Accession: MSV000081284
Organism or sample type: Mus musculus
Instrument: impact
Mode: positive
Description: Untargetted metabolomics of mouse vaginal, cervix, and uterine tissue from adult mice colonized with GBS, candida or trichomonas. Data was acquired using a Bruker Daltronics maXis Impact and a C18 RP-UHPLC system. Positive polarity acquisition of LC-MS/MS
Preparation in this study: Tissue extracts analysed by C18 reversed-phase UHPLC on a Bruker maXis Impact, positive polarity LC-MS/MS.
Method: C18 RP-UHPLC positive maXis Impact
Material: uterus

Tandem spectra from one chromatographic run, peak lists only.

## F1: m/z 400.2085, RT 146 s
strong (>30%): 84.0810 110.0709 129.1012 138.0682 155.0710 163.0723 178.1349 199.0591 223.1531 251.1535 290.1644

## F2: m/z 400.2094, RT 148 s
strong (>30%): 84.0816 110.0718 129.1005 178.1318 223.1530
medium (5-30%): 115.0899 163.0674 217.0837 251.1522 290.1570 398.1937

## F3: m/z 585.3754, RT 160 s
strong (>30%): 102.0915 202.1072 585.3734
medium (5-30%): 123.1152 284.1870 302.1942 385.2673 402.2115
weak (<5%): 84.0799 110.0707 128.1051 129.0985 184.1670 203.1127 228.1235 324.2232 386.2784 467.3514

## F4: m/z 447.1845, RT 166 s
strong (>30%): 447.1829
medium (5-30%): 110.0718 120.0807 129.1017 136.0752

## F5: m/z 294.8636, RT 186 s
strong (>30%): 81.0714 102.0924 123.1181 145.0505 159.0665 202.1094 216.1240
medium (5-30%): 84.0822 95.0869 99.0450 101.0248 103.0952 115.0388 124.1213 128.1087 143.0949 146.0533 162.0759 193.1408 203.1119 217.1263 228.1264 242.1407 245.1486 284.1878
weak (<5%): 79.0549 227.1385

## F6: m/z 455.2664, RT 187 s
strong (>30%): 455.2666
medium (5-30%): 129.1035 136.0781 141.0567
weak (<5%): 86.0970 120.0824

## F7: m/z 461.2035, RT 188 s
strong (>30%): 459.1869 461.2023
weak (<5%): 70.0669 84.0823 110.0738 120.0810 129.1051

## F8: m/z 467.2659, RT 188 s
strong (>30%): 467.2660
medium (5-30%): 382.2150
weak (<5%): 84.0455 120.0809 129.1040 139.1114 177.0365 179.0535 297.1591 383.2126

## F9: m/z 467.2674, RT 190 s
strong (>30%): 467.2675
medium (5-30%): 120.0807 382.2153 465.2423
weak (<5%): 84.0828 110.0755 136.0769 185.0594 297.1639 383.2151

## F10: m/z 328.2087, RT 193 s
strong (>30%): 123.1198 145.0530 202.1113
medium (5-30%): 81.0722 84.0834 95.0888 99.0457 101.0267 102.0936 143.0970 146.0573 159.0709 184.1368 203.1123 216.1269 227.1487 228.1295 245.1547
weak (<5%): 140.1466

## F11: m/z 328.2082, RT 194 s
strong (>30%): 123.1205 145.0527 202.1123
medium (5-30%): 81.0728 84.0828 99.0467 102.0943 110.0992 115.0433 124.1237 126.0565 143.0992 155.0739 159.0677 203.1173 216.1288 227.1427 228.1286 245.1549 251.0484 263.9138 324.2259
weak (<5%): 95.0902 100.0791 233.0409 243.1514

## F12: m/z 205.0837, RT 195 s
strong (>30%): 164.0443
medium (5-30%): 106.0675 131.0626 158.0700 163.0361 165.0490

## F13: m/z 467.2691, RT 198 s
strong (>30%): 382.2157 467.2679
medium (5-30%): 383.2190
weak (<5%): 190.1243 297.1644 384.2235

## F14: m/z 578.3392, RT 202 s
strong (>30%): 578.3400
medium (5-30%): 86.0972 129.1035 244.1720 493.2869
weak (<5%): 136.0791 159.0949 256.1709 494.2852

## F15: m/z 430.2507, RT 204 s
strong (>30%): 159.0683 216.1268
medium (5-30%): 102.0938 115.0412 123.1190 217.1297 430.2520
weak (<5%): 81.0732 99.0457 242.1428

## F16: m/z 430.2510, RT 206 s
strong (>30%): 159.0676 216.1263
medium (5-30%): 81.0715 84.0830 99.0475 102.0938 115.0411 123.1196 202.1123 217.1291 242.1419 430.2495

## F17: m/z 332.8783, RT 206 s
strong (>30%): 123.1194 143.0971 145.0523 159.0676 202.1120 216.1269
medium (5-30%): 81.0723 84.0836 99.0461 101.0253 102.0926 110.1008 115.0406 126.0582 140.1473 144.0690 146.0541 156.1054 163.0766 176.0963 184.1380 203.1149 227.1404 228.1245 245.1537 284.1909 324.2247 331.2164

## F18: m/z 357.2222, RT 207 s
strong (>30%): 123.1191 143.0975 145.0520 159.0683 202.1118 216.1275
medium (5-30%): 81.0723 84.0835 99.0452 102.0947 115.0406 140.1461 156.1065 203.1140 217.1308 228.1289 245.1557 250.1599 324.2235
weak (<5%): 95.0874 124.1234 176.0927

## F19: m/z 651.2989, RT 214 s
strong (>30%): 651.2974
medium (5-30%): 649.2815
weak (<5%): 86.1018 129.1055 136.0757 649.2146

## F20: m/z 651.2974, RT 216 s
strong (>30%): 651.2978
medium (5-30%): 649.2845
weak (<5%): 72.0845 110.0761 120.0850 129.1035 187.1130 475.2260 649.1942

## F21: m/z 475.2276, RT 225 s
strong (>30%): 475.2294
medium (5-30%): 102.0944 123.1190 403.2074 473.2979
weak (<5%): 125.0989 128.1131 202.1143 404.2092

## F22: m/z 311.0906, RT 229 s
strong (>30%): 108.0479 156.0170 156.0822
medium (5-30%): 92.0529 154.0649 155.0737 157.0848 173.0635 218.0308 245.1113 311.0910
weak (<5%): 125.0630

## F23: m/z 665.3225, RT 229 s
strong (>30%): 665.3221
medium (5-30%): 129.1055 663.3007
weak (<5%): 86.0986 110.0725 120.0827 155.0881 184.0817 324.2181 622.0438

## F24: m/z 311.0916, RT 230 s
strong (>30%): 108.0485 156.0170 156.0824
medium (5-30%): 92.0531 154.0666 155.0742 157.0849 173.0642 218.0303 245.1119 311.0915
weak (<5%): 230.0873

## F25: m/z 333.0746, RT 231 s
strong (>30%): 333.0753
medium (5-30%): 156.0824 241.1048 311.0915 331.2253
weak (<5%): 108.0541 156.0129

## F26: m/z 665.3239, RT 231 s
strong (>30%): 665.3224
medium (5-30%): 355.0577 663.3052
weak (<5%): 84.0858 86.0993 129.1068 136.0809 159.0932 333.0747 356.0573 385.0608 454.8029 645.1309

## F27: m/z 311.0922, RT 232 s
strong (>30%): 108.0486 156.0172 156.0827
medium (5-30%): 92.0534 154.0669 155.0743 157.0853 173.0647 218.0309 245.1121 311.0923
weak (<5%): 230.0880

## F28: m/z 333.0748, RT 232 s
strong (>30%): 333.0746
medium (5-30%): 108.0496 156.0831 177.0573 255.1287
weak (<5%): 92.0565 93.0563 156.0156 157.0879 198.0241 213.9948 230.0508

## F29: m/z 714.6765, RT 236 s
strong (>30%): 84.0852 86.1007 129.1078 136.0811 187.1521 260.1160
medium (5-30%): 70.0697 72.0852 84.0487 101.0759 102.0597 104.0572 110.0758 120.0857 149.0806 157.1037 186.1314 197.1364 201.1319 215.1483 240.1456 243.1417 244.1021 300.1328 304.1267 373.2059 661.4338 661.9327

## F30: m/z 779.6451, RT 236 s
strong (>30%): 86.1009 104.0578 129.1077 149.0804 187.1510 215.1487 260.1172 725.9576
medium (5-30%): 70.0693 84.0485 84.0852 101.0749 102.0596 136.0809 157.1036 186.1324 200.1468 201.1317 240.1438 243.0889 243.1441 300.1314 304.1259 373.2045 401.1814 661.4357 661.9362 726.4629

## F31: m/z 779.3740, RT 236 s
strong (>30%): 84.0849 86.1002 129.1075 136.0809 149.0801 187.1516 260.1167 373.2037 725.9583
medium (5-30%): 70.0694 84.0493 102.0586 104.0570 110.0752 120.0858 186.1316 201.1312 203.0746 215.1481 229.1265 300.1310 383.1733 401.1811 520.2820 661.4328 661.9348 726.4586 726.9688

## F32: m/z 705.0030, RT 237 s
strong (>30%): 86.1003 120.0844 129.1069 136.0819 260.1133
medium (5-30%): 70.0696 84.0475 84.0844 101.0740 102.0587 104.0564 110.0756 149.0788 175.1259 181.1044 185.1731 186.1310 187.1497 197.1361 201.1314 214.1636 215.1477 300.1298 383.1694 453.8180 454.3224 668.9280 669.4375

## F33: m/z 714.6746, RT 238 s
strong (>30%): 86.1009 129.1072 136.0818 260.1169
medium (5-30%): 70.0694 72.0850 84.0489 84.0850 102.0584 104.0571 110.0753 120.0857 149.0797 157.1042 186.1295 187.1512 201.1307 203.0723 214.1644 215.1470 240.1447 244.1009 261.1707 300.1307 373.2036 510.8423 661.4308 661.9385

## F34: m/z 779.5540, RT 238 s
strong (>30%): 84.0856 86.1011 129.1072 136.0816 149.0807 187.1513 260.1173 725.9607
medium (5-30%): 70.0690 84.0482 102.0600 104.0579 110.0766 120.0858 186.1309 201.1318 215.1465 240.1439 242.1606 243.1444 300.1301 304.1242 373.2014 383.1724 661.4337 661.9340 726.4553 726.9614

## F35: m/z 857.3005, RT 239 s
strong (>30%): 86.0991 129.1057 187.1496 215.1447 260.1140 373.1992
medium (5-30%): 70.0690 84.0845 102.0575 104.0564 110.0744 120.0867 136.0804 149.0786 157.1005 185.0996 186.1294 201.1293 243.1411 383.1706 401.1811 661.4305 725.9479 726.4557 790.5036 854.0374 854.5193 855.4117

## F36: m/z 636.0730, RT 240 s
strong (>30%): 110.0728 120.0833 136.0778 248.1632 446.2685 622.3021
medium (5-30%): 84.0835 86.0991 102.0566 129.0682 129.1046 147.1159 173.0943 181.0995 201.0895 252.1132 309.1344 337.2042 349.2139 379.1920 380.1716 421.6988 422.2232 447.2703 465.2615 493.2594 509.2160 623.3064

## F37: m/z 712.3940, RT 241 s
strong (>30%): 86.0981 129.1039 136.0784 240.1003 258.1133 260.1103 709.3374
medium (5-30%): 70.0675 72.0837 84.0826 102.0568 104.0548 120.0818 143.1205 149.0746 183.0811 186.1251 187.1469 197.1315 201.1264 209.0939 215.1408 228.1379 240.1372 244.0967 357.1809 373.1908 710.3337

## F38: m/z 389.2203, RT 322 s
strong (>30%): 389.2199

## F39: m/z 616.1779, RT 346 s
strong (>30%): 557.1643 616.1774
medium (5-30%): 558.1661 614.1823
weak (<5%): 498.1481 555.1698 559.1711

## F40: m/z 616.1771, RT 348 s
strong (>30%): 557.1646 616.1777
medium (5-30%): 558.1667 614.1808
weak (<5%): 498.1500 555.1674 559.1692

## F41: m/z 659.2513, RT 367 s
strong (>30%): 479.1867 497.1989 616.1769 617.1813
medium (5-30%): 184.0716 343.2027 480.1917 498.2035 557.1625 558.1705 618.1879
weak (<5%): 615.1709

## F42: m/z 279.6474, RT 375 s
strong (>30%): 104.1061 112.9911 154.9423 184.0740
medium (5-30%): 81.0710 86.0969 98.9844 118.9221 124.9998 128.9857 131.0008 136.9320 139.0312 149.0196 150.0368 162.9491 172.9510 180.9572 181.9660 190.9631 198.9704 210.9686 216.9789 228.9778 240.0976 258.0435
weak (<5%): 93.0714 246.9935

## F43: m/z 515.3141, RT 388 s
strong (>30%): 104.1073 459.2490
medium (5-30%): 86.0975 146.9822 313.2734 460.2535 478.3298
weak (<5%): 184.0729 314.2773

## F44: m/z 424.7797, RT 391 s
strong (>30%): 343.1967 361.2063
medium (5-30%): 86.0979 89.0611 124.9983 163.0190 184.0734 211.0643 240.0319 335.1912 343.1185 344.1972 353.2019 359.2457 362.2087 371.2270 385.2834 389.2325

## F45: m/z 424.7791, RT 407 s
strong (>30%): 343.1952 361.2038
medium (5-30%): 86.0978 125.0001 163.0163 181.0275 184.0747 341.2374 344.1982 362.2086 365.2073 371.2277 385.2805 389.2426 422.2296
weak (<5%): 216.9789 376.2767

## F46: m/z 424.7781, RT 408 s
strong (>30%): 343.1945 361.2042
medium (5-30%): 86.0976 125.0003 163.0170 180.9570 181.0263 184.0704 341.2357 344.1988 362.2038 363.2158 371.2249
weak (<5%): 337.2068 359.2531 371.1493 389.2410

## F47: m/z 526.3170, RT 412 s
strong (>30%): 184.0733 341.3076
medium (5-30%): 98.9855 155.0135 173.0228 185.0794 339.2863 342.3094 343.1991 344.2032 354.3021 361.2050 478.3336 506.3597
weak (<5%): 104.1083 285.2592 507.3622

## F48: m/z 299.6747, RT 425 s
strong (>30%): 104.1084 136.9322 184.0745 228.9798
medium (5-30%): 86.0987 105.1134 112.9913 125.0019 131.0018 139.0323 150.0373 154.9429 162.9473 163.0166 167.0445 172.9522 180.9581 190.9607 192.9600 198.9683 210.9686 216.9806 244.0275

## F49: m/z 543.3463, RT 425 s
strong (>30%): 104.1076 487.2805
medium (5-30%): 146.9828 341.3052 488.2827

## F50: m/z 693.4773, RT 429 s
strong (>30%): 184.0734 693.4756
weak (<5%): 185.0750

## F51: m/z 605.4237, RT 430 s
strong (>30%): 605.4249
medium (5-30%): 184.0728
weak (<5%): 341.3070 342.3081 465.3664 506.3688
